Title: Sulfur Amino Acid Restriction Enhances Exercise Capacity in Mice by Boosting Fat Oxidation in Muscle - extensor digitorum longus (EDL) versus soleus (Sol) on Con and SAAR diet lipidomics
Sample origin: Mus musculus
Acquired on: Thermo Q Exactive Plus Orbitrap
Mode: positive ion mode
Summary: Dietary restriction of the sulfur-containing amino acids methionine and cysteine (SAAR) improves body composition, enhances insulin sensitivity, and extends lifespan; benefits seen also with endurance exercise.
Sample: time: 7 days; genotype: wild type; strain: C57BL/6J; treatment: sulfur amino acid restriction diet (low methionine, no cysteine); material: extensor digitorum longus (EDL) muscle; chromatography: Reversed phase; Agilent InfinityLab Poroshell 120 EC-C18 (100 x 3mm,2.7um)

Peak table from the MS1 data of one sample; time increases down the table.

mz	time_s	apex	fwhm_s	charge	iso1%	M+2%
546.285	1137	2.6e5	155	-	-	-
832.739	1137	2.6e5	17	-	-	-
878.723	1139	4.0e5	10	1	58	-
479.518	1140	4.3e5	25	1	43	-
771.647	1140	4.1e5	8	1	59	-
496.545	1140	3.4e5	14	-	-	-
871.757	1141	1.6e6	7	-	-	-
822.754	1141	1.4e6	10	1	55	-
780.755	1141	7.0e5	219	-	-	-
897.693	1141	4.9e5	17	1	55	-
949.805	1141	3.6e5	15	-	-	-
884.770	1141	3.1e5	8	1	72	-
970.806	1141	2.3e5	13	-	-	-
908.753	1141	2.2e5	7	-	-	-
836.770	1143	1.9e6	10	1	61	16
850.781	1143	8.2e5	14	1	54	-
550.555	1143	5.5e5	11	1	40	-
419.262	1143	4.3e5	186	-	-	-
975.821	1143	3.5e5	21	-	-	-
533.529	1143	3.1e5	11	-	-	-
808.739	1143	2.5e5	7	-	-	-
284.294	1143	2.1e5	75	-	-	-
521.456	1144	1.0e6	15	1	35	-
568.566	1144	6.3e5	10	1	43	-
635.525	1144	4.9e5	8	-	-	-
664.696	1144	4.9e5	36	1	60	-
626.608	1144	3.3e5	7	-	-	-
647.669	1144	2.8e5	29	-	-	-
549.488	1144	2.7e5	11	-	-	-
906.776	1144	2.3e5	8	-	-	-
797.662	1145	1.5e6	8	1	38	-
834.755	1145	6.4e5	11	-	-	-
864.765	1145	5.5e5	11	1	68	-
940.739	1145	3.4e5	18	1	65	-
873.693	1147	1.7e6	10	1	55	18
754.691	1147	7.1e5	13	1	47	-
493.534	1147	5.1e5	14	1	43	-
962.816	1147	4.5e5	19	-	-	-
735.778	1147	2.6e5	39	-	-	-
791.996	1147	2.3e5	6	-	-	-
904.737	1147	2.2e5	10	1	66	-
393.291	1147	2.0e5	203	-	-	-
669.510	1148	8.8e5	18	1	51	-
872.749	1148	5.7e5	8	-	-	-
575.503	1148	4.5e5	13	-	-	-
910.786	1148	2.9e5	8	-	-	-
940.795	1148	2.8e5	15	-	-	-
476.321	1148	2.5e5	133	-	-	-
495.440	1148	2.3e5	14	-	-	-
934.767	1148	2.0e5	8	-	-	-
880.738	1150	8.3e5	20	1	62	-
966.753	1150	6.3e5	11	1	68	-
510.560	1150	4.5e5	13	1	41	-
519.440	1150	4.3e5	14	-	-	-
860.752	1150	3.3e5	10	-	-	-
922.768	1151	1.8e6	14	1	77	-
860.769	1151	1.1e6	10	1	63	-
890.780	1151	8.9e5	14	1	76	-
974.816	1151	5.2e5	22	-	-	-
817.974	1151	4.2e5	11	-	-	-
946.806	1151	4.1e5	15	1	63	-
963.821	1151	3.7e5	17	-	-	-
801.696	1151	3.6e5	10	-	-	-
448.290	1151	2.2e5	75	-	-	-
883.748	1152	7.1e5	8	-	-	-
661.685	1152	3.5e5	26	-	-	-
936.801	1152	3.2e5	29	1	73	-
820.471	1152	3.1e5	6	-	-	-
703.653	1152	2.8e5	220	-	-	-
734.774	1154	5.4e5	43	-	-	-
644.560	1154	4.0e5	8	-	-	-
932.788	1154	4.0e5	11	1	50	-
684.659	1154	2.2e5	11	-	-	-
899.709	1155	1.2e6	10	1	65	-
922.785	1155	1.2e6	7	-	-	-
979.852	1155	1.2e6	10	1	30	-
972.823	1155	5.1e5	18	1	91	-
597.487	1155	4.0e5	10	-	-	-
770.762	1155	3.4e5	57	-	-	-
811.703	1155	2.7e5	50	-	-	-
948.784	1157	1.5e6	13	1	56	-
898.764	1157	9.6e5	8	-	-	-
762.805	1157	5.7e5	36	1	46	-
748.791	1157	5.7e5	33	1	61	-
992.769	1157	5.4e5	8	-	-	-
788.751	1157	5.3e5	43	-	-	-
958.803	1157	4.4e5	8	1	68	-
845.513	1157	4.2e5	10	1	58	-
988.834	1157	3.5e5	8	1	67	-
916.977	1157	3.0e5	15	-	-	-
776.857	1157	2.2e5	25	-	-	-
886.785	1158	1.4e6	11	1	69	-
916.795	1158	1.3e6	11	1	57	-
909.764	1158	1.2e6	11	1	62	-
843.956	1158	7.5e5	10	1	59	-
827.711	1158	7.1e5	10	1	59	-
863.691	1158	5.0e5	8	1	87	-
279.159	1158	4.3e5	222	-	-	-
923.707	1158	3.3e5	10	1	64	-
487.392	1158	3.3e5	36	-	-	-
884.731	1158	2.9e5	8	-	-	-
598.576	1158	2.6e5	7	-	-	-
798.764	1158	2.5e5	31	-	-	-
546.400	1158	2.4e5	81	-	-	-
848.665	1158	2.3e5	19	-	-	-
545.456	1158	2.2e5	11	-	-	-
785.680	1158	2.1e5	81	-	-	-
343.295	1158	2.1e5	91	-	-	-
950.794	1159	8.9e5	11	1	78	-
845.533	1159	4.5e5	7	1	50	-
624.640	1159	3.3e5	224	-	-	-
838.785	1161	1.5e6	8	1	54	20
824.769	1161	6.6e5	8	1	60	-
493.407	1161	3.8e5	21	-	-	-
777.824	1161	2.2e5	22	-	-	-
906.752	1162	8.9e5	17	1	71	-
933.772	1162	6.2e5	15	-	-	-
853.801	1162	4.0e5	14	-	-	-
697.644	1162	2.1e5	46	-	-	-
942.811	1164	1.1e6	11	1	78	-
924.781	1164	4.1e5	11	1	54	-
816.718	1164	3.2e5	21	1	80	-
571.471	1164	3.0e5	10	-	-	-
782.575	1164	2.8e5	18	-	-	-
830.770	1164	2.3e5	15	-	-	-
714.686	1164	2.2e5	14	-	-	-
912.802	1165	1.3e6	10	1	61	-
935.779	1165	1.3e6	11	1	76	-
869.934	1165	8.7e5	10	1	72	-
932.770	1165	6.1e5	15	-	-	-
523.471	1165	5.6e5	17	1	40	-
836.771	1165	5.5e5	8	1	70	-
984.820	1165	4.3e5	7	1	62	-
866.782	1165	3.5e5	13	1	80	-
817.758	1165	3.1e5	25	-	-	-
495.440	1165	3.1e5	11	-	-	-
948.822	1165	2.7e5	17	-	-	-
531.418	1165	2.3e5	29	-	-	-
521.456	1166	1.1e6	11	1	33	-
853.727	1166	9.3e5	10	1	73	30
949.823	1166	3.1e5	10	-	-	-
683.525	1166	2.8e5	14	-	-	-
666.600	1166	2.3e5	11	-	-	-
934.804	1168	3.7e5	8	-	-	-
473.376	1168	2.2e5	11	-	-	-
901.722	1169	1.6e6	10	1	69	22
819.980	1169	3.4e5	8	1	75	-
895.903	1169	3.3e5	8	-	-	-
968.769	1171	1.5e6	10	1	90	-
862.786	1171	1.5e6	10	-	-	-
892.796	1171	9.8e5	10	1	73	-
879.743	1171	8.5e5	8	-	-	-
825.692	1171	8.4e5	8	1	61	25
968.826	1171	7.3e5	8	1	58	-
821.488	1171	6.2e5	8	1	60	-
961.794	1171	6.2e5	10	1	97	-
597.487	1171	4.7e5	10	-	-	-
898.633	1171	4.3e5	7	-	-	-
524.576	1171	2.9e5	24	-	-	-
507.549	1171	2.8e5	39	-	-	-
432.295	1171	2.3e5	14	-	-	-
534.363	1171	2.3e5	57	-	-	-
492.316	1171	2.2e5	49	-	-	-
490.300	1171	2.0e5	8	-	-	-
782.722	1172	1.1e6	13	1	54	-
895.919	1172	5.0e5	8	-	-	-
819.995	1172	4.4e5	10	-	-	-
776.822	1172	4.3e5	21	-	-	-
751.072	1172	2.5e5	133	-	-	-
474.305	1172	2.3e5	13	-	-	-
746.704	1172	2.1e5	105	-	-	-
994.786	1173	4.8e5	7	-	-	-
462.305	1173	2.3e5	22	-	-	-
908.770	1175	1.3e6	15	1	65	-
960.819	1175	7.0e5	8	1	43	-
974.838	1175	5.1e5	18	1	74	-
521.565	1175	4.4e5	10	-	-	-
343.295	1175	2.2e5	20	-	-	-
851.708	1176	1.8e6	11	1	55	-
911.781	1176	1.6e6	13	1	68	-
918.811	1176	1.4e6	13	1	76	-
845.971	1176	1.2e6	8	1	68	-
847.551	1176	9.4e5	8	1	51	-
829.730	1176	8.3e5	8	1	53	-
702.649	1176	7.2e5	45	-	-	-
990.846	1176	5.8e5	10	1	71	-
947.843	1176	5.6e5	10	1	37	-
538.592	1176	5.3e5	7	1	39	-
816.756	1176	4.4e5	32	-	-	-
577.509	1176	3.8e5	14	-	-	-
804.716	1176	2.8e5	14	-	-	-
791.839	1176	2.3e5	15	-	-	-
970.783	1178	1.5e6	10	1	66	30
893.582	1178	7.8e5	11	-	-	-
735.642	1178	4.0e5	7	1	57	-
964.910	1178	3.1e5	14	-	-	-
786.707	1178	2.4e5	66	-	-	-
576.374	1178	2.3e5	6	-	-	-
934.786	1179	8.6e5	15	-	-	-
873.583	1179	7.1e5	13	-	-	-
893.696	1180	4.7e5	6	-	-	-
982.842	1180	3.5e5	6	-	-	-
757.701	1180	2.6e5	24	-	-	-
518.332	1180	2.2e5	18	-	-	-
877.722	1182	1.9e6	10	1	50	28
944.827	1182	1.7e6	13	1	80	-
873.597	1182	1.5e6	11	1	60	-
871.949	1182	1.4e6	13	-	-	-
855.742	1182	1.3e6	10	1	61	-
914.795	1182	4.5e5	8	-	-	-
986.838	1182	4.2e5	11	-	-	-
790.835	1182	4.1e5	26	-	-	-
754.765	1182	2.0e5	40	-	-	-
937.795	1183	1.8e6	13	1	75	-
871.938	1183	1.0e6	7	-	-	-
874.593	1183	8.5e5	11	-	-	-
672.592	1183	5.3e5	8	-	-	-
946.860	1183	5.1e5	6	-	-	-
987.843	1183	4.4e5	10	-	-	-
739.748	1183	3.2e5	24	-	-	-
872.480	1183	2.6e5	7	-	-	-
779.593	1184	4.5e5	50	-	-	-
881.835	1186	9.5e5	11	1	33	-
667.613	1186	4.9e5	11	-	-	-
852.803	1187	1.6e6	6	1	44	-
970.842	1187	1.5e6	13	1	76	-
897.930	1187	1.1e6	10	-	-	-
668.615	1187	3.9e5	8	-	-	-
901.657	1187	2.5e5	8	-	-	-
940.834	1189	1.8e6	8	-	-	-
903.739	1189	1.7e6	11	1	58	-
864.802	1189	1.3e6	10	1	50	-
881.757	1189	1.3e6	10	-	-	-
963.812	1189	1.1e6	11	1	71	-
666.600	1189	3.5e5	20	-	-	-
822.008	1189	3.3e5	8	-	-	-
570.457	1189	2.3e5	6	-	-	-
910.784	1190	1.2e6	18	-	-	-
899.644	1190	1.1e6	13	-	-	-
523.472	1190	8.5e5	11	1	39	-
897.917	1190	8.4e5	13	-	-	-
894.813	1190	6.8e5	8	1	89	-
827.708	1190	4.9e5	10	1	57	-
490.337	1190	2.2e5	28	-	-	-
972.801	1191	6.2e5	21	1	74	-
823.510	1191	4.5e5	8	-	-	-
501.408	1191	4.0e5	8	-	-	-
698.368	1191	3.3e5	17	-	-	-
805.726	1191	3.2e5	8	-	-	-
762.557	1191	2.8e5	4	-	-	-
767.676	1191	2.6e5	18	-	-	-
638.627	1193	2.7e5	14	-	-	-
776.857	1193	2.7e5	8	-	-	-
684.659	1193	2.4e5	15	-	-	-
404.263	1193	2.3e5	6	-	-	-
551.503	1194	1.9e6	14	1	36	-
847.986	1194	1.2e6	10	1	48	-
853.724	1194	1.1e6	11	-	-	-
936.800	1194	8.8e5	11	-	-	-
992.862	1194	6.2e5	21	1	65	-
962.837	1194	6.1e5	10	1	95	-
831.744	1194	6.1e5	8	1	58	-
958.842	1194	4.7e5	6	-	-	-
849.056	1194	2.2e5	6	-	-	-
920.827	1196	1.7e6	11	1	70	-
849.558	1196	1.2e6	11	1	62	20
854.727	1196	1.1e6	8	1	27	-
949.859	1196	7.8e5	8	-	-	-
974.816	1196	6.3e5	22	1	93	-
976.853	1196	3.1e5	8	1	75	-
734.774	1196	3.0e5	17	-	-	-
718.645	1196	2.8e5	14	-	-	-
703.653	1197	3.9e5	14	-	-	-
515.424	1197	3.7e5	13	-	-	-
624.640	1197	2.9e5	8	-	-	-
535.581	1197	2.6e5	13	-	-	-
546.327	1197	2.2e5	11	-	-	-
313.273	1198	2.8e5	13	-	-	-
879.739	1200	1.7e6	13	1	60	-
873.966	1200	1.4e6	13	-	-	-
916.812	1200	7.4e5	8	-	-	-
988.854	1200	6.1e5	11	1	67	-
552.608	1200	3.0e5	10	-	-	-
659.599	1201	2.3e5	10	-	-	-
597.450	1201	2.2e5	24	-	-	-
316.284	1201	2.2e5	10	-	-	-
974.873	1203	1.4e6	10	1	58	34
875.618	1203	1.4e6	13	1	63	-
857.758	1203	1.1e6	15	1	49	26
667.612	1203	4.9e5	13	-	-	-
994.879	1203	4.7e5	18	-	-	-
438.378	1203	2.6e5	25	-	-	-
778.590	1204	8.8e5	46	-	-	-
972.858	1205	1.5e6	13	1	67	-
839.735	1205	4.8e5	8	-	-	-
263.236	1205	3.2e5	8	-	-	-
791.841	1205	2.9e5	20	-	-	-
885.776	1205	2.8e5	7	-	-	-
899.948	1207	1.0e6	13	-	-	-
902.675	1207	7.5e5	10	-	-	-
763.670	1207	5.3e5	8	1	67	-
549.596	1207	4.3e5	13	-	-	-
921.728	1207	2.9e5	7	-	-	-
562.358	1207	2.3e5	21	-	-	-
965.828	1208	1.5e6	11	1	76	-
899.938	1208	1.2e6	11	-	-	-
566.623	1208	6.8e5	10	1	42	-
604.538	1210	9.3e5	13	-	-	-
883.774	1210	9.0e5	11	-	-	-
866.801	1210	4.0e5	7	-	-	-
805.857	1210	3.6e5	6	-	-	-
880.777	1210	3.1e5	7	-	-	-
754.431	1210	2.9e5	11	-	-	-
670.632	1210	2.3e5	6	-	-	-
592.369	1210	2.2e5	10	-	-	-
804.852	1211	3.5e5	20	-	-	-
726.399	1211	3.4e5	11	-	-	-
757.738	1211	3.0e5	8	-	-	-
599.503	1211	3.0e5	11	-	-	-
629.550	1211	2.4e5	4	-	-	-
996.896	1212	8.8e5	10	1	78	-
866.816	1212	5.6e5	8	1	82	-
580.639	1212	4.8e5	10	-	-	-
829.726	1212	4.6e5	8	-	-	-
790.872	1212	3.7e5	11	1	61	-
589.519	1212	2.7e5	11	-	-	-
700.622	1212	2.2e5	6	-	-	-
976.831	1214	9.3e5	25	1	67	-
833.759	1214	5.3e5	10	-	-	-
938.817	1214	5.1e5	14	-	-	-
359.204	1214	4.1e5	17	-	-	-
549.488	1214	3.0e5	8	-	-	-
850.000	1215	7.0e5	10	1	67	-
666.599	1215	4.0e5	20	-	-	-
832.775	1215	3.5e5	7	1	51	-
893.755	1215	2.1e5	6	-	-	-
855.739	1217	1.5e6	8	1	54	-
922.843	1217	1.4e6	10	1	63	-
851.583	1217	9.3e5	7	1	57	-
950.870	1217	6.8e5	14	1	68	-
964.852	1217	4.5e5	11	1	71	-
714.619	1217	4.1e5	7	-	-	-
860.776	1218	4.6e5	11	1	57	-
748.789	1218	3.3e5	21	-	-	-
468.389	1218	2.3e5	14	-	-	-
503.387	1218	2.0e5	13	-	-	-
875.974	1219	1.2e6	10	-	-	-
834.761	1219	3.8e5	10	-	-	-
941.828	1221	1.9e6	10	1	56	-
881.755	1221	1.8e6	13	1	64	17
948.858	1221	1.6e6	13	1	76	-
990.868	1221	4.8e5	11	1	64	-
851.570	1221	3.4e5	8	-	-	-
849.984	1221	3.4e5	7	-	-	-
877.634	1222	1.1e6	11	1	59	-
742.670	1222	1.1e6	10	1	69	24
859.774	1222	7.6e5	8	-	-	-
681.483	1222	5.1e5	10	-	-	-
901.939	1222	2.8e5	14	-	-	-
976.888	1224	9.7e5	13	1	64	23
575.503	1224	7.8e5	11	-	-	-
875.985	1224	6.9e5	8	-	-	-
788.752	1224	4.4e5	21	-	-	-
579.535	1225	3.0e5	10	-	-	-
339.289	1225	2.4e5	11	-	-	-
705.631	1225	2.2e5	14	-	-	-
967.843	1226	1.1e6	11	1	57	-
690.618	1226	8.6e5	11	1	42	-
901.960	1226	7.9e5	10	-	-	-
974.874	1228	1.3e6	14	1	65	-
904.691	1228	5.9e5	8	1	36	-
880.776	1229	2.6e5	10	-	-	-
684.660	1229	2.0e5	33	-	-	-
601.519	1230	6.5e5	13	1	40	-
782.571	1230	5.7e5	10	-	-	-
885.791	1230	5.4e5	13	1	40	35
758.568	1230	4.3e5	10	-	-	-
563.612	1230	3.3e5	22	-	-	-
848.668	1230	2.5e5	25	-	-	-
998.911	1232	1.2e6	11	1	34	-
882.791	1232	1.1e6	11	1	59	-
978.848	1232	7.9e5	28	1	72	-
580.639	1232	5.2e5	13	1	36	-
940.831	1232	4.9e5	22	-	-	-
808.774	1232	4.8e5	11	1	63	-
906.791	1232	4.3e5	13	1	59	-
629.549	1232	3.5e5	8	-	-	-
949.646	1232	2.5e5	15	-	-	-
969.854	1232	2.1e5	14	-	-	-
791.704	1233	5.7e5	11	-	-	-
923.746	1233	3.0e5	13	-	-	-
832.775	1235	4.6e5	10	1	64	-
908.806	1236	1.5e6	10	1	66	-
933.788	1236	1.2e6	11	1	64	23
964.832	1236	2.8e5	11	1	54	-
834.791	1237	9.8e5	11	1	58	-
895.774	1237	3.7e5	8	-	-	-
577.628	1239	7.0e5	15	1	48	-
594.655	1240	1.2e6	11	1	48	-
857.757	1240	6.7e5	8	1	60	-
